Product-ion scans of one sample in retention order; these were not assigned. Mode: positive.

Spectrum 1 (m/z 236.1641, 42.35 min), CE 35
strong (>30%): 166.1042
medium (5-30%): 151.0740 221.0573

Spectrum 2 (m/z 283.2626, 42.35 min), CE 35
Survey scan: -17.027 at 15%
strong (>30%): 247.2654 265.1529
medium (5-30%): 94.9771 107.0043 108.9900 121.0710 134.9455 149.0357 150.9643 163.0163 177.0839 213.0704 237.0951 267.1876

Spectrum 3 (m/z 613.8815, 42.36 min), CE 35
strong (>30%): 357.3504 415.1810 569.3390 596.1686
medium (5-30%): 519.0073 551.3247

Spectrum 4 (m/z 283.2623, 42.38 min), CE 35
strong (>30%): 247.3055 265.2345
medium (5-30%): 94.9955 109.0412 121.0848 123.0212 135.1041 137.0663 149.1344 151.0518 163.1633 225.1285 237.0052 241.1752

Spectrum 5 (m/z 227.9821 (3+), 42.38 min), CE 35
strong (>30%): 186.9104
medium (5-30%): 209.2164 210.1659
weak (<5%): 168.9021

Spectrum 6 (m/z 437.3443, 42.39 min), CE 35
strong (>30%): 392.0695
medium (5-30%): 391.0000 406.1650 418.9115
weak (<5%): 279.9621 348.1160 435.1041

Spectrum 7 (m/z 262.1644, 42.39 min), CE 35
strong (>30%): 227.0720 244.1445 244.8530
medium (5-30%): 116.0163 172.0114 203.1194 206.0719 216.0791 216.8850 219.1136 221.0274 238.7857 247.2573
weak (<5%): 232.0873

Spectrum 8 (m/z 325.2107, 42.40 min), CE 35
strong (>30%): 268.0684 269.2070
medium (5-30%): 278.7888

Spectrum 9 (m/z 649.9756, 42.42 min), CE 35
strong (>30%): 632.3396
medium (5-30%): 583.5866 629.5222 631.1970
weak (<5%): 383.0283 553.2469 554.1017

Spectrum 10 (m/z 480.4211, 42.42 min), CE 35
strong (>30%): 433.9274 452.2215 470.9811
medium (5-30%): 142.0471 349.8141 377.2813 391.7563 392.9730 436.9922 439.1150 443.9461 448.6714 461.5251 463.4521

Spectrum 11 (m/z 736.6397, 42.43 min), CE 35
strong (>30%): 567.0224 638.0169 690.2694 709.1365 711.3851
medium (5-30%): 388.0224 706.6205

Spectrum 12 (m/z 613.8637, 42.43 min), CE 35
strong (>30%): 432.4727 470.2392 597.0220
medium (5-30%): 282.0870 353.4086 467.2979 479.3204 493.2657 550.1524 551.1508 559.8527 596.0685

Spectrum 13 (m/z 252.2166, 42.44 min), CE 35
strong (>30%): 207.1090 211.0007
medium (5-30%): 228.9855 234.1021 235.0987
weak (<5%): 151.0608 176.1262 181.9685

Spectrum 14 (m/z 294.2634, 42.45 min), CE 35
strong (>30%): 249.0053
medium (5-30%): 276.2844

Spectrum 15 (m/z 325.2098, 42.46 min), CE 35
strong (>30%): 268.3151 269.2550
weak (<5%): 306.9585

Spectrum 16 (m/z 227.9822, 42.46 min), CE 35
strong (>30%): 186.8584
medium (5-30%): 209.1727 210.1300

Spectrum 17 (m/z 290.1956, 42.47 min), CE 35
strong (>30%): 272.0912 273.0687
medium (5-30%): 169.1466 185.0321 223.8969 233.9772 237.0728 242.7933 243.8229 245.0705 249.0211 253.8242 255.1839 262.2696

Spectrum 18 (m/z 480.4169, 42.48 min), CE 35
strong (>30%): 399.7043 426.3050 436.4105 439.1234 462.2277 463.1007
medium (5-30%): 226.7852 380.9932 381.6866 393.0472 412.8706 417.3396 422.1606 435.1030

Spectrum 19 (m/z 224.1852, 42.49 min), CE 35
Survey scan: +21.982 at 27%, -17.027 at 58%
strong (>30%): 182.9346 207.0413
medium (5-30%): 208.0712

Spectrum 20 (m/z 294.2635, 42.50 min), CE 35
strong (>30%): 249.0064

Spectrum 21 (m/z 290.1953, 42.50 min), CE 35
strong (>30%): 272.0598 273.0357
medium (5-30%): 168.8096 185.0354 223.7556 226.2761 227.0481 243.8655 244.7460 246.9258 249.0341 255.1530
weak (<5%): 228.1319

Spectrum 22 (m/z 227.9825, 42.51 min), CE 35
strong (>30%): 186.8726
medium (5-30%): 209.1132 210.0880

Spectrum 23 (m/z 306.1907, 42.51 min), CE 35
strong (>30%): 242.9628 259.9557 261.0651 287.9769 289.0760
medium (5-30%): 198.8352 225.0542 232.1132 253.0526 256.7873 264.8844 270.1256 271.0817
weak (<5%): 229.0643

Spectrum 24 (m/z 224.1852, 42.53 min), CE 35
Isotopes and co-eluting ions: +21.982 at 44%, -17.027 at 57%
strong (>30%): 182.8733 207.0396
medium (5-30%): 208.0458

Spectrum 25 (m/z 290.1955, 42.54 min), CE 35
strong (>30%): 227.0364 245.0534 272.2899 272.9793
medium (5-30%): 107.1093 168.9857 179.0390 183.0920 185.0035 192.1271 231.8798 244.1321 247.1818 248.9214

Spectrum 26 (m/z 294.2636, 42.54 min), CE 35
strong (>30%): 249.0057
medium (5-30%): 276.2374

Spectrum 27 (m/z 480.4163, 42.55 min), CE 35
strong (>30%): 303.1701 434.2641 444.7189 462.1369
medium (5-30%): 374.2759 397.2309 404.9865 409.1933 416.8620 420.2516 435.0811 438.1115 452.4189 463.2468

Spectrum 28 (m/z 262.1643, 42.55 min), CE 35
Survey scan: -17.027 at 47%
strong (>30%): 244.8010
medium (5-30%): 115.9081 172.1679 201.1742 202.9525 206.0673 216.1858 216.9073 219.2041 220.9746 227.0960 243.8927
weak (<5%): 226.1923 247.1674

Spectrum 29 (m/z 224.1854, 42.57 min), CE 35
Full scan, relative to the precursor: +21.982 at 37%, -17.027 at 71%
strong (>30%): 182.8251 206.9966
medium (5-30%): 200.8359 207.9472

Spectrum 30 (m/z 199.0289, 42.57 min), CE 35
strong (>30%): 69.0156 80.9833 82.9235 92.9276 94.9601 97.0116 99.9447 107.0318 111.0146 114.0739 121.0709 157.9975 181.1408
medium (5-30%): 128.0482

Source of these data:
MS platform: LTQ-FT (Thermo Fisher Scientific)
Sample: blank or medium control
Title: LC-MS analysis of parsley
Repository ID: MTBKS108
